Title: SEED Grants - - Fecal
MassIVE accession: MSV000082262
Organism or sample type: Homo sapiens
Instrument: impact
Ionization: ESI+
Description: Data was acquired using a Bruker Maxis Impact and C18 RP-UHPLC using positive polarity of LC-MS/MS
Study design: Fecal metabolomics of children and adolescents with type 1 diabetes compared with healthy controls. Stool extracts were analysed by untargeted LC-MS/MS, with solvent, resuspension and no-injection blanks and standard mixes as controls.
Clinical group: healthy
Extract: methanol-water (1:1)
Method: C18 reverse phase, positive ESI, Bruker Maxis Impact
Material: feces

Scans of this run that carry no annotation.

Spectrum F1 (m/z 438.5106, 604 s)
436.399:745 438.510:999

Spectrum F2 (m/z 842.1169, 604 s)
99.080:246 117.092:775 157.106:670 157.124:360 175.136:664 186.127:585 215.148:326 233.179:337 244.168:235 313.203:237 331.212:274 389.257:769 445.283:201 447.299:948 503.325:216 505.342:957 506.345:254 563.382:892 564.389:329 621.429:999 622.430:416 679.469:795 680.473:404 737.512:950 738.512:275 795.559:510 796.564:280 839.573:192

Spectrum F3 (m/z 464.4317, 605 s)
90.977:20 462.416:360 464.432:999

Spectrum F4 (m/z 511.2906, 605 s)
142.940:999 160.952:111 491.448:52 508.458:161 508.588:132 509.256:63 509.457:105 509.599:65

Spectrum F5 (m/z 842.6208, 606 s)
99.081:224 117.092:699 157.107:447 175.135:444 186.126:354 215.149:264 233.178:229 244.169:192 273.192:181 313.204:252 371.244:142 389.255:630 390.257:147 447.299:809 448.305:159 505.341:999 506.349:229 563.386:813 564.389:250 621.425:722 622.433:310 679.471:769 680.475:257 737.511:598 738.521:240 795.560:373 796.556:193 839.585:172

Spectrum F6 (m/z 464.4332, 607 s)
90.978:24 158.966:11 226.956:14 462.416:233 464.432:999

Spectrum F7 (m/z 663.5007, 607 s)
128.033:14 129.987:8 164.923:22 226.957:16 252.880:8 334.238:12 365.146:9 403.260:10 421.273:126 422.278:31 457.334:52 458.337:9 530.467:10 558.453:13 576.468:107 577.475:49 578.473:10 601.500:10 602.499:9 645.490:36 646.493:12 660.439:14 660.506:16 661.415:29 661.469:23 661.808:10 661.918:21 663.501:999

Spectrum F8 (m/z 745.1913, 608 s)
117.091:7 157.105:6 186.127:6 380.250:12 389.256:7 409.272:11 409.777:8 438.292:15 438.800:8 447.300:8 467.314:13 467.817:8 496.336:14 496.845:6 505.340:7 525.356:11 525.857:8 554.378:7 563.383:9 583.400:7 621.421:6 679.472:11 725.504:7 725.837:9 737.516:11 742.522:7 743.525:8 745.192:999

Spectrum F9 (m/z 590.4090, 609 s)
90.978:7 142.941:115 160.953:8 164.921:15 389.261:9 447.300:7 457.334:31 570.729:28 571.062:21 571.400:15 587.436:14 587.557:38 588.446:29 588.555:27 590.410:999

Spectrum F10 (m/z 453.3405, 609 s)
187.039:999 188.042:80 205.050:53 450.413:409 451.269:49 451.418:181 453.343:170

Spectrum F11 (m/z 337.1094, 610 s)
335.191:123 335.229:20 337.109:999

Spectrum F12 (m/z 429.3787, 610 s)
90.978:132 137.097:86 139.076:51 149.098:101 158.966:165 163.113:192 165.093:999 166.097:130 175.114:82 177.093:193 178.095:42 191.109:211 201.129:44 205.125:175 219.139:114 226.954:67 233.157:43 247.173:44 275.203:42 429.380:164

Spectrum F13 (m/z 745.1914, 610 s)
117.093:8 380.251:12 389.257:10 409.273:17 438.293:15 438.796:10 447.302:7 467.316:10 467.822:8 496.340:13 496.841:9 505.345:7 525.359:13 525.860:7 554.379:10 554.883:6 563.384:6 612.424:8 621.428:5 679.471:8 725.512:6 737.513:10 743.516:5 745.192:999

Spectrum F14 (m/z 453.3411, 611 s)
187.039:999 188.043:101 450.415:528 451.419:430 453.341:102

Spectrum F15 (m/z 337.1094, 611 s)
135.005:21 335.186:120 335.219:37 337.108:999

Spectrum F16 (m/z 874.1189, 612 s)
117.092:9 389.257:6 447.301:7 505.343:9 621.427:11 679.473:8 737.516:8 795.561:7 872.609:29 874.119:999

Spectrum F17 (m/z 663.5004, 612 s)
164.922:119 226.954:76 232.910:48 421.277:97 422.285:36 529.402:32 576.472:89 577.472:50 645.496:28 660.464:48 661.406:128 661.470:74 661.503:83 661.909:111 663.498:999

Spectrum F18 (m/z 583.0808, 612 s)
117.092:274 142.941:472 164.923:999 175.135:220 226.955:168 267.157:202 313.205:207 331.207:164 351.229:209 351.731:156 371.243:245 380.252:453 389.256:439 409.269:351 409.777:171 438.293:397 438.799:225 447.297:385 448.300:174 467.317:319 467.816:151 496.338:213 496.841:165 505.345:270 580.054:171 580.393:192 580.446:457 581.452:407

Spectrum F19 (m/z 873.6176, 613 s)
117.093:6 186.126:6 389.256:5 447.299:9 505.342:7 563.383:7 621.428:9 679.471:9 737.514:7 795.558:6 873.617:999

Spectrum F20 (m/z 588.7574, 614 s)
117.091:325 142.940:449 331.212:370 371.244:303 380.254:439 389.256:730 409.275:354 438.298:444 447.299:999 467.313:445 496.336:392 505.343:632 506.342:393 563.389:522 564.386:331

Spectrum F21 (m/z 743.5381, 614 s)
380.251:529 380.756:293 389.259:422 409.272:999 409.773:424 438.296:635 438.794:576 447.301:598 467.319:882 467.817:463 496.336:851 496.843:456 505.343:555 525.356:763 554.385:344 554.881:336 563.385:331 583.410:361 621.424:451 679.469:582 737.516:651 738.515:301 741.557:292

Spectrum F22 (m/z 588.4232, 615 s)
117.092:597 175.137:354 313.207:462 331.212:403 371.246:382 380.256:461 389.255:832 409.277:537 438.293:563 438.794:382 447.297:925 467.315:403 467.822:498 505.338:892 506.345:339 563.386:999

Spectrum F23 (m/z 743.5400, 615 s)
157.105:315 351.229:299 380.250:522 389.260:394 409.272:999 438.293:873 438.792:535 447.299:626 467.315:973 467.821:529 496.336:983 505.344:458 506.346:287 525.357:639 525.861:554 554.378:763 563.383:487 583.403:564 612.427:388 621.425:465 679.469:553 737.511:928 738.515:297

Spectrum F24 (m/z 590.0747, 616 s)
447.299:6 590.075:999

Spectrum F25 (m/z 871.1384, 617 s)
99.082:266 117.092:530 157.105:419 157.124:356 175.134:603 186.126:588 215.146:325 233.177:400 273.190:206 313.202:311 331.217:296 389.258:715 447.298:922 448.303:247 505.342:999 563.386:801 564.387:283 621.427:830 622.431:299 679.470:967 680.474:363 737.512:842 738.520:503 795.553:533 796.558:321 853.598:300 854.602:220 871.137:199

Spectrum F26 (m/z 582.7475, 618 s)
117.092:365 142.940:470 157.106:193 164.923:892 175.135:378 313.204:436 331.213:335 351.233:372 371.246:267 380.253:625 389.256:784 409.272:839 409.777:435 438.296:628 438.796:356 447.299:999 448.300:267 467.319:516 467.820:303 496.339:293 496.845:202 505.341:485 525.365:209 563.387:279 580.058:724 580.395:812 580.726:405 581.061:239

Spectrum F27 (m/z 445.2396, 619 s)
179.072:71 315.102:63 443.341:999 445.241:104

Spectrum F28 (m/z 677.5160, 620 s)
337.109:403 338.112:84 365.140:912 366.144:211 435.288:84 471.351:80 590.487:110 677.517:999

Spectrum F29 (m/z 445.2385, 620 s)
315.101:54 389.177:59 402.379:85 443.341:999 445.237:128

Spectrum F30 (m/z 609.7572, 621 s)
133.026:12 142.939:14 158.966:14 226.954:19 321.243:12 337.109:12 338.113:11 365.142:11 409.271:10 471.347:101 472.350:37 496.346:11 563.388:12 590.072:180 590.410:192 590.743:68 591.077:22 606.460:31 607.410:23 607.479:22 607.512:22 609.758:999

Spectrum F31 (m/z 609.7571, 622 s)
104.994:11 142.941:10 158.966:8 337.106:8 389.255:11 447.294:6 471.349:143 472.352:44 473.349:7 505.342:7 590.074:71 590.408:57 590.745:35 591.075:10 606.456:19 606.522:9 607.419:6 607.486:13 607.521:17 609.757:999

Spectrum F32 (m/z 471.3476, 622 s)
104.993:365 119.010:48 129.988:117 133.025:279 261.114:59 265.965:35 337.108:128 383.296:59 411.328:80 412.333:35 468.453:66 471.349:999

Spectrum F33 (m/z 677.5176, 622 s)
337.110:516 338.113:88 365.140:999 366.145:194 435.290:78 471.348:256 472.353:73 590.483:60 677.517:819

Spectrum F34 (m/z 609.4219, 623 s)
104.993:10 447.298:7 471.348:65 472.351:23 505.343:8 563.381:7 590.070:14 590.412:17 590.740:11 606.459:9 606.534:10 607.465:9 607.499:7 609.421:999

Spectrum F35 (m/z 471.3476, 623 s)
104.993:585 119.009:197 129.989:177 133.025:123 158.966:71 197.975:48 261.113:64 337.110:194 411.321:110 468.458:89 471.348:999

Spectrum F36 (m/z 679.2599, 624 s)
337.108:458 338.112:98 365.141:999 366.144:219 435.287:48 472.352:56 677.517:351

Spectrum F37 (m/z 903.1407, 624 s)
175.138:9 447.301:8 505.337:10 622.428:6 737.510:7 853.591:7 873.618:39 874.118:33 874.615:12 901.626:49 903.140:999

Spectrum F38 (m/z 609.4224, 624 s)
104.994:7 389.255:7 447.298:8 471.349:35 472.351:10 609.422:999

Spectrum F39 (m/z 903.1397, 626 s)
117.092:7 389.256:7 447.298:8 505.337:9 563.385:7 621.426:7 679.472:6 737.512:8 795.553:6 901.631:31 903.140:999

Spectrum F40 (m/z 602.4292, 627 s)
117.092:391 175.136:244 313.202:393 315.161:262 331.212:343 351.227:345 365.139:228 371.247:357 380.250:431 380.754:260 389.255:810 409.272:769 409.774:316 429.288:208 438.296:772 438.797:432 447.299:876 467.314:554 467.817:360 496.340:485 496.838:200 505.343:323 525.365:341 563.384:233 599.409:777 599.741:999 600.076:482 600.414:253

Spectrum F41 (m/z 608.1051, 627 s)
117.092:390 313.202:329 331.214:294 371.249:306 380.250:342 389.253:613 409.273:441 438.296:614 438.798:314 447.300:999 448.297:270 467.315:605 496.336:341 505.342:953 525.362:293 563.385:718 564.387:387 605.467:843 606.474:376

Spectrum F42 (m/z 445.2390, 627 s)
259.037:40 315.101:53 389.171:70 443.339:999 445.237:134

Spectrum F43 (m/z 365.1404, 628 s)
90.978:115 105.034:25 158.965:126 226.957:29 243.102:63 244.103:13 363.181:12 363.245:15 365.141:999

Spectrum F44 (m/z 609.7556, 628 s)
389.254:6 447.298:7 609.756:999

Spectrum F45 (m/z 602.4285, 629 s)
117.092:439 175.135:349 186.125:266 313.204:369 331.214:284 351.229:517 371.246:467 380.252:635 380.753:323 389.256:999 409.274:804 409.774:302 429.291:244 438.294:714 438.798:362 447.298:910 448.301:210 467.316:748 467.816:375 487.332:198 496.337:382 496.839:224 505.344:559 525.359:259 563.382:237 599.410:268 599.740:299 600.074:201

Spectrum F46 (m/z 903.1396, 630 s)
117.093:8 447.300:9 505.340:8 563.385:8 621.422:8 679.468:6 901.627:19 903.139:999

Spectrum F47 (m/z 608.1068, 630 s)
164.923:67 194.083:207 313.200:59 323.258:209 324.260:90 331.214:68 389.258:74 409.275:97 414.416:140 415.419:79 438.292:89 447.297:131 467.311:69 496.335:79 505.344:80 563.382:80 590.465:118 591.459:90 605.468:227 605.519:999 606.523:403

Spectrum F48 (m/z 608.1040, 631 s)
164.920:85 186.127:77 194.083:287 323.260:252 389.252:214 414.414:190 438.294:104 447.297:206 448.300:80 467.312:93 496.335:113 505.338:156 525.355:86 563.385:155 590.462:101 604.510:74 605.461:241 605.520:999 606.524:533

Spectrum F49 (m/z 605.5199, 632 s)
117.092:550 175.134:338 313.203:349 323.258:230 331.214:351 351.231:485 351.732:210 371.244:387 380.252:659 380.753:391 389.256:896 390.260:290 409.272:876 409.773:472 438.296:660 438.798:437 447.299:999 448.301:286 467.316:727 467.819:470 496.338:525 496.839:308 505.343:478 525.359:249 563.382:349 603.419:277 603.499:296 605.520:937

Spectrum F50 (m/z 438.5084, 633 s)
436.399:835 438.508:999

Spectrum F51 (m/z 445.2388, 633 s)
179.070:71 259.035:70 315.101:70 333.115:42 389.177:108 443.337:999 445.239:263
